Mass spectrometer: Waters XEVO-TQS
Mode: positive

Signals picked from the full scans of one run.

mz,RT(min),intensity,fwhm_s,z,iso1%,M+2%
199.000,12.25,6.5e5,18,-,-,-
184.881,12.28,9.0e5,18,-,-,-
144.980,12.28,7.8e5,14,-,-,-
192.697,12.28,7.8e5,20,-,-,-
172.526,12.32,1.3e6,28,-,-,-
189.167,12.32,9.6e5,36,-,-,-
149.707,12.32,9.5e5,22,-,-,-
325.123,12.32,8.3e5,32,-,-,-
252.073,12.32,7.2e5,26,-,-,-
170.761,12.35,1.3e6,30,-,-,-
141.828,12.35,1.2e6,50,-,-,-
170.698,12.35,1.1e6,28,-,-,-
278.734,12.35,1.1e6,8,-,-,-
189.230,12.35,7.6e5,28,-,-,-
125.249,12.35,7.5e5,18,-,-,-
155.065,12.38,1.1e6,32,-,-,-
154.561,12.38,9.6e5,20,-,-,-
244.887,12.38,7.8e5,20,-,-,-
138.865,12.38,5.8e5,14,-,-,-
348.379,12.42,1.2e6,16,-,-,-
154.750,12.42,1.2e6,40,-,-,-
142.017,12.42,1.2e6,38,-,-,-
152.040,12.45,6.5e5,20,-,-,-
268.397,12.48,8.3e5,18,-,-,-
245.265,12.52,8.5e5,34,-,-,-
280.814,12.52,8.0e5,26,-,-,-
249.173,12.52,6.2e5,18,-,-,-
186.267,12.55,1.0e6,26,-,-,-
163.638,12.55,7.9e5,18,-,-,-
209.968,12.62,9.6e5,18,-,-,-
244.824,12.62,9.3e5,20,-,-,-
156.137,12.62,7.2e5,10,-,-,-
185.826,12.65,8.1e5,42,-,-,-
281.759,12.65,7.9e5,16,-,-,-
170.005,12.65,6.5e5,14,-,-,-
278.734,12.68,1.5e6,18,-,-,-
155.002,12.68,1.0e6,48,-,-,-
137.731,12.68,8.3e5,64,-,-,-
223.835,12.72,8.7e5,18,-,-,-
316.929,12.78,1.7e6,20,-,-,-
245.139,12.78,1.0e6,22,-,-,-
251.947,12.78,9.1e5,22,-,-,-
192.130,12.78,8.4e5,18,-,-,-
186.393,12.78,7.1e5,18,-,-,-
171.328,12.82,1.3e6,52,-,-,-
194.021,12.82,1.1e6,26,-,-,-
154.876,12.82,1.0e6,28,-,-,-
141.891,12.82,1.0e6,16,-,-,-
171.391,12.82,9.6e5,28,-,-,-
365.144,12.82,9.6e5,46,-,-,-
171.454,12.82,9.2e5,22,-,-,-
325.186,12.82,9.1e5,12,-,-,-
227.680,12.85,1.9e6,16,-,-,-
279.112,12.85,1.5e6,32,-,-,-
278.608,12.85,1.5e6,28,-,-,-
365.333,12.85,1.2e6,10,-,-,-
199.000,12.85,1.1e6,14,-,-,-
169.879,12.85,7.8e5,20,-,-,-
115.037,12.89,3.6e6,18,-,-,-
170.950,12.89,1.5e6,12,-,-,-
166.853,12.89,1.5e6,16,-,-,-
317.118,12.89,1.4e6,28,-,-,-
279.301,12.89,1.4e6,106,-,-,-
316.740,12.89,1.2e6,14,-,-,-
172.715,12.89,1.2e6,46,-,-,-
278.671,12.89,1.1e6,14,-,-,-
113.651,12.92,1.8e6,50,-,-,-
317.055,12.92,1.7e6,16,-,-,-
149.014,12.92,1.6e6,12,-,-,-
186.204,12.92,1.4e6,10,-,-,-
132.499,12.92,1.2e6,18,-,-,-
131.490,12.92,1.1e6,62,-,-,-
148.825,12.92,1.0e6,18,-,-,-
364.640,12.92,8.3e5,18,-,-,-
278.986,12.95,1.7e6,22,-,-,-
316.992,12.95,1.6e6,34,-,-,-
316.677,12.95,1.2e6,24,-,-,-
326.131,12.99,3.7e6,48,-,-,-
171.076,12.99,2.6e6,16,-,-,-
409.513,12.99,2.3e6,12,-,-,-
408.883,12.99,2.2e6,12,-,-,-
90.768,12.99,2.1e6,46,-,-,-
408.946,12.99,2.1e6,14,-,-,-
409.009,12.99,2.1e6,34,-,-,-
374.157,12.99,1.9e6,22,2,72,-
409.135,12.99,1.7e6,16,-,-,-
268.712,12.99,1.7e6,48,-,-,-
95.559,12.99,1.7e6,24,-,-,-
371.384,12.99,1.7e6,8,-,-,-
370.880,12.99,1.5e6,12,-,-,-
228.373,12.99,1.4e6,22,-,-,-
373.905,12.99,1.4e6,14,-,-,-
359.724,13.02,4.2e7,20,-,-,-
268.271,13.02,4.8e6,30,-,-,-
326.194,13.02,4.4e6,42,-,-,-
326.320,13.02,4.1e6,106,-,-,-
326.005,13.02,3.8e6,24,-,-,-
326.068,13.02,3.8e6,46,-,-,-
268.523,13.02,3.8e6,46,-,-,-
268.649,13.02,3.3e6,72,-,-,-
